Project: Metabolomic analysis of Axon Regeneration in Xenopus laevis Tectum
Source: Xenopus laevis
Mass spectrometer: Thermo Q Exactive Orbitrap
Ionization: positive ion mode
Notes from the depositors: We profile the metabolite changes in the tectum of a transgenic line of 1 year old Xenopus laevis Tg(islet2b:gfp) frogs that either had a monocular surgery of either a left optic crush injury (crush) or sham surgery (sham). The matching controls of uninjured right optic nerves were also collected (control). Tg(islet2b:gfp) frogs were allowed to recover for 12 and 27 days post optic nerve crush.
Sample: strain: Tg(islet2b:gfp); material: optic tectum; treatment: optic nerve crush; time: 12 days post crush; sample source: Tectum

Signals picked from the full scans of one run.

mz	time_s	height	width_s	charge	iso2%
233.0781	64	4.6e5	3	-	-
563.3546	64	4.6e5	5	-	-
271.2739	64	4.5e5	5	-	-
575.4115	64	4.5e5	4	-	-
268.2112	64	4.5e5	4	-	-
461.2862	64	4.4e5	4	-	-
405.2603	64	4.4e5	5	-	-
328.1958	64	4.4e5	4	-	-
357.2604	64	4.4e5	5	-	-
549.3388	64	4.4e5	6	-	-
520.3315	64	4.3e5	4	-	-
513.4182	64	4.3e5	4	-	-
478.2919	64	4.3e5	4	-	-
669.4167	64	4.2e5	4	-	-
489.3385	64	4.2e5	4	-	-
127.1229	64	4.2e5	6	-	-
366.2914	64	4.2e5	4	-	-
285.2896	64	4.2e5	4	-	-
459.3072	64	4.1e5	4	-	-
155.1443	64	4.1e5	5	-	-
231.1269	64	4.1e5	4	-	-
333.1512	64	4.1e5	4	-	-
475.3022	64	4.1e5	6	-	-
630.4773	64	4.1e5	4	-	-
752.5136	64	4.1e5	4	1	-
299.3053	64	4.0e5	4	-	-
347.1669	64	4.0e5	4	-	-
499.2212	64	3.9e5	5	-	-
371.0915	64	3.9e5	4	-	-
593.3650	64	3.8e5	8	-	-
368.4243	64	3.8e5	5	-	-
688.5186	64	3.7e5	4	-	-
330.3148	64	3.7e5	6	-	-
615.3258	64	3.7e5	4	-	-
773.4434	64	3.7e5	5	-	-
376.2584	64	3.7e5	4	-	-
659.3518	64	3.6e5	4	-	-
457.2761	64	3.6e5	5	-	-
251.1849	64	3.6e5	5	-	-
158.1538	64	3.6e5	4	-	-
452.3209	64	3.6e5	4	-	-
270.3149	64	3.6e5	5	-	-
374.3409	64	3.6e5	4	-	-
327.0726	64	3.5e5	4	-	-
91.0545	64	3.5e5	6	-	-
220.0900	64	3.5e5	6	-	-
338.2602	64	3.5e5	4	-	-
702.5344	64	3.5e5	4	-	-
324.1504	64	3.4e5	4	-	-
228.2318	64	3.4e5	8	-	-
547.3805	64	3.4e5	4	-	-
564.3577	64	3.4e5	4	-	-
342.2115	64	3.3e5	4	-	-
303.1409	64	3.3e5	7	-	-
679.4380	64	3.3e5	5	-	-
429.3717	64	3.2e5	4	-	-
634.4508	64	3.2e5	4	-	-
722.5031	64	3.2e5	4	-	-
421.2324	64	3.2e5	5	-	-
445.2918	64	3.2e5	7	-	-
114.1279	64	3.2e5	8	-	-
221.0739	64	3.2e5	5	-	-
258.2786	64	3.2e5	4	-	-
377.1773	64	3.1e5	4	-	-
182.1901	64	3.1e5	4	-	-
533.3647	64	3.1e5	4	-	-
619.4376	64	3.1e5	4	-	-
439.2212	64	3.0e5	6	-	-
481.2609	64	3.0e5	4	-	-
148.9932	64	2.9e5	6	-	-
605.4219	64	2.9e5	4	-	-
437.1775	64	2.9e5	6	-	-
541.2610	64	2.9e5	6	-	-
713.4430	64	2.9e5	4	-	-
496.4195	64	2.9e5	4	-	-
431.2759	64	2.8e5	8	-	-
389.2499	64	2.8e5	7	-	-
400.3048	64	2.8e5	4	-	-
763.3783	64	2.8e5	7	-	-
386.2375	64	2.8e5	4	-	-
608.3841	64	2.7e5	4	-	-
742.4484	64	2.7e5	4	-	-
196.2056	64	2.6e5	4	-	-
220.0793	64	2.6e5	5	-	-
674.5031	64	2.6e5	4	-	-
628.4978	64	2.6e5	4	-	-
387.0863	64	2.5e5	4	-	-
195.1489	64	2.5e5	4	-	-
766.5292	64	2.5e5	4	-	-
540.4456	64	2.4e5	4	1	-
391.1928	64	2.4e5	4	-	-
660.4876	64	2.4e5	4	1	-
728.5865	64	2.4e5	4	-	-
584.4718	64	2.4e5	4	-	-
772.6127	64	2.4e5	4	1	-
130.1589	64	2.4e5	8	-	-
678.4766	64	2.4e5	4	-	-
703.3783	64	2.4e5	5	-	-
640.5344	64	2.3e5	4	-	-
434.2660	64	2.3e5	4	-	-
796.5398	64	2.3e5	4	-	-
71.0821	64	2.3e5	4	-	-
547.2788	64	2.2e5	5	-	-
816.6387	64	2.2e5	4	-	-
452.3935	64	2.2e5	4	-	-
573.4109	64	2.2e5	6	-	-
425.2863	64	2.1e5	6	-	-
746.5606	64	2.1e5	4	-	-
631.4536	64	2.1e5	6	-	-
206.0764	64	2.1e5	8	-	-
148.0966	64	2.1e5	6	-	-
591.4061	64	2.1e5	4	-	-
408.3677	64	2.1e5	5	-	-
331.2159	64	2.0e5	5	-	-
684.5606	64	2.0e5	4	-	-
860.6649	64	1.9e5	4	-	-
314.2165	64	1.9e5	5	-	-
328.2321	64	1.9e5	5	-	-
672.5239	64	1.9e5	4	-	-
786.4747	64	1.8e5	4	-	-
339.1519	64	1.8e5	7	-	-
558.4198	64	1.8e5	4	-	-
465.2295	64	1.8e5	4	-	-
481.2035	64	1.8e5	12	-	-
732.5448	64	1.7e5	4	1	-
444.3076	64	1.7e5	4	-	-
501.3747	64	1.7e5	6	-	-
621.4168	64	1.7e5	4	-	-
649.4480	64	1.7e5	4	-	-
411.1613	64	1.7e5	5	-	-
252.1436	64	1.7e5	9	-	-
514.3937	64	1.6e5	4	-	-
577.3904	64	1.6e5	4	-	-
470.3675	64	1.6e5	4	-	-
790.5864	64	1.6e5	4	1	-
217.1042	69	1.7e6	4	-	-
206.0823	69	1.6e6	4	-	-
102.0916	69	1.5e6	4	-	-
263.0882	69	1.4e6	4	1	-
282.3148	69	1.3e6	4	1	28
360.3614	69	1.2e6	4	1	-
353.1443	69	1.2e6	4	1	-
233.2007	69	1.2e6	4	1	-
421.3161	69	1.2e6	4	1	-
430.2424	69	1.1e6	4	1	90
318.2913	69	1.0e6	4	1	35
576.4088	69	1.0e6	5	-	-
83.0608	69	9.8e5	4	-	-
532.3827	69	9.0e5	5	1	-
123.0552	69	8.6e5	5	-	-
483.1641	69	7.8e5	4	1	-
460.2679	69	7.7e5	4	1	-
398.2404	69	7.6e5	4	1	-
346.3095	69	7.1e5	4	1	-
482.4038	69	6.8e5	4	-	-
488.3566	69	6.8e5	4	1	-
179.0633	69	6.6e5	4	-	-
79.9902	69	6.5e5	4	-	-
321.1300	69	6.3e5	5	-	-
597.3384	69	6.2e5	4	1	-
125.1072	69	6.2e5	4	-	-
299.1204	69	6.0e5	4	1	-
88.1125	69	6.0e5	4	-	-
365.1562	69	5.8e5	4	-	-
277.1040	69	5.8e5	5	-	-
207.0747	69	5.8e5	4	-	-
195.1223	69	5.7e5	5	-	-
118.0863	69	5.7e5	4	-	-
566.3439	69	5.7e5	4	1	33
438.3778	69	5.4e5	4	1	-
228.2681	69	5.3e5	4	-	-
277.1133	69	5.2e5	4	1	-
610.3699	69	5.1e5	4	1	31
493.3123	69	5.1e5	4	1	-
553.3122	69	4.9e5	4	-	-
318.2783	69	4.8e5	4	-	-
454.3725	69	4.7e5	4	1	-
139.1227	69	4.7e5	4	-	-
410.3464	69	4.7e5	4	-	-
443.3331	69	4.6e5	4	-	-
641.3645	69	4.5e5	4	1	-
399.2495	69	4.4e5	4	1	-
324.1503	69	4.4e5	4	-	-
409.1823	69	4.2e5	4	-	-
449.2861	69	4.1e5	4	-	-
208.1175	69	4.1e5	4	-	-
424.3620	69	4.1e5	4	1	-
440.3570	69	4.1e5	4	1	-
487.3592	69	4.1e5	4	-	-
393.2083	69	4.1e5	4	-	-
273.1665	69	4.0e5	4	-	-
429.3175	69	4.0e5	4	-	-
631.2994	69	3.9e5	4	-	-
537.3384	69	3.9e5	4	1	-
296.2940	69	3.9e5	4	-	-
132.1017	69	3.9e5	4	-	-
118.1227	69	3.8e5	4	-	-
587.2733	69	3.8e5	4	-	-
312.2888	69	3.8e5	4	-	-
415.3019	69	3.8e5	4	-	-
